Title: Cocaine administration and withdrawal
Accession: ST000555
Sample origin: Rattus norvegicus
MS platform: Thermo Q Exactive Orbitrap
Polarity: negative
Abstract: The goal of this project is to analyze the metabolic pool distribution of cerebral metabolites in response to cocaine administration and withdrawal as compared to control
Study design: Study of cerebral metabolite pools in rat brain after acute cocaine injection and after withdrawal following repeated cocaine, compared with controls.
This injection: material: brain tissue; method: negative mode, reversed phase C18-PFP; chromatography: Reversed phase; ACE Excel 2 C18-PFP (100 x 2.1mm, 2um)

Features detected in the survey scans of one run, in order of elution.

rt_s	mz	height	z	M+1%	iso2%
350	291.2	3.7e4	1	28	-
350	273.1	3.5e4	-	-	-
350	393.5	2.8e4	-	-	-
350	917.8	2.2e4	1	70	-
350	397.0	1.7e4	-	-	-
350	635.3	1.5e4	-	-	-
350	184.1	1.4e4	-	-	-
350	634.3	1.4e4	-	-	-
350	327.3	1.4e4	-	-	-
350	895.5	9.7e3	-	-	-
350	498.4	8.1e3	-	-	-
350	379.3	7.8e3	-	-	-
350	371.3	6.7e3	-	-	-
350	649.6	6.7e3	-	-	-
351	382.8	3.4e4	1	30	-
351	904.1	1.8e4	-	-	-
351	819.5	1.7e4	-	-	-
351	392.5	1.5e4	-	-	-
351	699.7	1.3e4	-	-	-
351	938.3	1.3e4	-	-	-
351	326.4	1.2e4	-	-	-
351	314.3	1.2e4	-	-	-
351	844.1	1.1e4	-	-	-
351	972.0	1.0e4	1	60	-
351	975.5	1.0e4	-	-	-
351	643.2	9.9e3	-	-	-
351	822.6	9.3e3	-	-	-
351	594.7	8.7e3	-	-	-
351	976.9	8.7e3	-	-	-
351	444.3	8.3e3	-	-	-
351	960.5	8.1e3	-	-	-
351	802.5	7.9e3	-	-	-
351	111.0	7.8e3	-	-	-
351	885.3	1.3e4	-	-	-
351	743.3	1.2e4	-	-	-
351	997.9	9.8e3	1	60	-
351	568.0	9.4e3	-	-	-
351	443.4	8.8e3	-	-	-
351	952.9	7.6e3	-	-	-
352	636.5	2.3e4	-	-	-
352	904.7	1.9e4	-	-	-
352	872.7	1.7e4	-	-	-
352	893.9	1.2e4	-	-	-
352	893.0	1.1e4	-	-	-
352	910.0	1.1e4	-	-	-
352	682.3	1.0e4	-	-	-
352	963.0	9.1e3	-	-	-
352	933.3	9.0e3	1	78	-
352	746.8	8.5e3	-	-	-
352	662.1	3.5e4	-	-	-
352	857.5	1.7e4	-	-	-
352	856.4	1.5e4	-	-	-
352	899.8	1.2e4	-	-	-
352	357.2	1.1e4	-	-	-
352	974.8	8.0e3	-	-	-
352	619.4	7.1e3	-	-	-
352	905.5	2.3e4	-	-	-
352	788.5	2.1e4	-	-	-
352	845.4	1.4e4	-	-	-
352	670.9	1.4e4	-	-	-
352	591.8	1.1e4	-	-	-
352	943.2	9.4e3	-	-	-
352	982.3	8.5e3	-	-	-
352	978.1	7.7e3	-	-	-
353	786.4	2.3e4	1	69	-
353	999.6	1.5e4	-	-	-
353	937.9	1.5e4	1	78	-
353	341.4	1.4e4	1	36	-
353	809.0	1.3e4	-	-	-
353	900.1	9.1e3	-	-	-
353	840.2	8.2e3	-	-	-
353	920.5	7.0e3	-	-	-
353	657.3	2.4e4	-	-	-
353	890.2	2.3e4	-	-	-
353	697.0	1.1e4	1	45	-
353	925.8	9.5e3	-	-	-
353	173.0	9.2e3	-	-	-
353	714.5	9.2e3	-	-	-
353	866.2	8.5e3	-	-	-
354	398.5	2.1e4	-	-	-
354	791.7	1.8e4	1	73	-
354	932.6	1.5e4	1	62	-
354	730.8	1.3e4	-	-	-
354	772.4	1.2e4	-	-	-
354	886.8	8.8e3	-	-	-
354	936.7	8.8e3	-	-	-
354	868.6	8.6e3	-	-	-
354	467.4	8.6e3	-	-	-
354	851.6	8.6e3	1	70	-
354	707.0	8.5e3	-	-	-
354	782.4	8.0e3	-	-	-
354	424.5	7.6e3	-	-	-
354	774.6	2.2e4	-	-	-
354	716.9	2.1e4	-	-	-
354	689.7	1.8e4	-	-	-
354	915.7	1.7e4	-	-	-
354	903.6	1.3e4	-	-	-
354	869.4	1.2e4	-	-	-
354	973.7	1.1e4	-	-	-
354	871.2	1.1e4	-	-	-
354	920.0	1.1e4	-	-	-
354	949.6	9.0e3	-	-	-
354	993.6	9.0e3	-	-	-
354	897.5	8.8e3	-	-	-
354	677.4	8.6e3	-	-	-
354	821.3	7.8e3	-	-	-
354	381.4	7.8e3	-	-	-
354	752.7	7.7e3	-	-	-
354	888.1	7.3e3	-	-	-
354	265.0	7.3e3	-	-	-
354	400.1	2.4e4	-	-	-
354	956.4	1.7e4	1	82	-
354	882.7	9.6e3	-	-	-
354	927.4	8.6e3	-	-	-
354	809.6	8.1e3	-	-	-
354	383.3	7.6e3	-	-	-
354	986.4	6.8e3	-	-	-
355	646.7	4.1e4	-	-	-
355	665.1	2.6e4	1	42	-
355	595.4	1.9e4	-	-	-
355	940.2	1.6e4	1	86	-
355	879.1	1.4e4	-	-	-
355	603.7	1.3e4	-	-	-
355	475.4	1.3e4	-	-	-
355	566.6	1.2e4	-	-	-
355	671.4	1.2e4	-	-	-
355	965.1	1.2e4	-	-	-
355	972.6	1.1e4	-	-	-
355	983.2	1.1e4	-	-	-
355	668.6	8.8e3	-	-	-
355	721.4	8.6e3	-	-	-
355	567.7	8.2e3	-	-	-
355	746.8	7.5e3	-	-	-
355	816.9	7.2e3	-	-	-
355	632.8	3.2e4	-	-	-
355	337.3	3.1e4	-	-	-
355	347.4	3.0e4	-	-	-
355	596.3	2.5e4	1	60	23
355	351.3	2.5e4	-	-	-
355	680.5	2.2e4	-	-	-
355	421.0	2.0e4	-	-	-
355	687.7	1.9e4	-	-	-
355	918.1	1.7e4	-	-	-
355	606.0	1.5e4	-	-	-
355	618.8	1.4e4	-	-	-
355	716.6	1.3e4	-	-	-
355	466.3	1.2e4	-	-	-
355	655.7	1.2e4	-	-	-
355	872.3	1.1e4	-	-	-
355	947.6	1.0e4	-	-	-
355	770.5	8.9e3	-	-	-
355	733.6	8.6e3	-	-	-
355	697.5	8.6e3	-	-	-
355	976.3	7.6e3	-	-	-
355	440.4	7.1e3	-	-	-
355	992.6	6.9e3	-	-	-
356	657.8	3.5e4	-	-	-
356	368.3	3.3e4	-	-	-
356	631.5	3.3e4	-	-	-
356	794.0	2.8e4	-	-	-
356	644.9	2.7e4	-	-	-
356	913.6	1.7e4	-	-	-
356	954.7	1.5e4	-	-	-
356	869.1	1.5e4	-	-	-
356	775.6	1.3e4	-	-	-
356	419.4	1.2e4	-	-	-
356	670.4	1.2e4	-	-	-
356	604.5	1.2e4	-	-	-
356	951.5	1.1e4	-	-	-
356	551.5	1.0e4	-	-	-
356	520.7	1.0e4	-	-	-
356	378.3	9.8e3	-	-	-
356	751.8	7.8e3	-	-	-
356	782.0	7.5e3	-	-	-
356	465.4	6.9e3	-	-	-
356	783.2	6.9e3	-	-	-
356	659.8	3.8e4	-	-	-
356	656.7	2.6e4	-	-	-
356	538.6	2.0e4	-	-	-
356	354.4	1.9e4	-	-	-
356	563.9	1.7e4	-	-	-
356	679.4	1.7e4	-	-	-
356	382.3	1.4e4	-	-	-
356	640.9	1.4e4	-	-	-
356	683.3	1.4e4	-	-	-
356	943.9	1.3e4	-	-	-
356	771.9	1.1e4	-	-	-
356	820.4	1.1e4	-	-	-
356	801.5	9.5e3	-	-	-
356	324.8	9.1e3	-	-	-
356	621.5	8.9e3	-	-	-
356	474.4	8.9e3	-	-	-
356	896.5	8.2e3	-	-	-
356	810.5	7.8e3	-	-	-
356	729.6	7.4e3	-	-	-
357	629.4	1.8e4	-	-	-
357	709.3	1.8e4	1	64	-
357	633.7	1.6e4	-	-	-
357	648.7	1.5e4	-	-	-
357	762.6	1.4e4	1	63	-
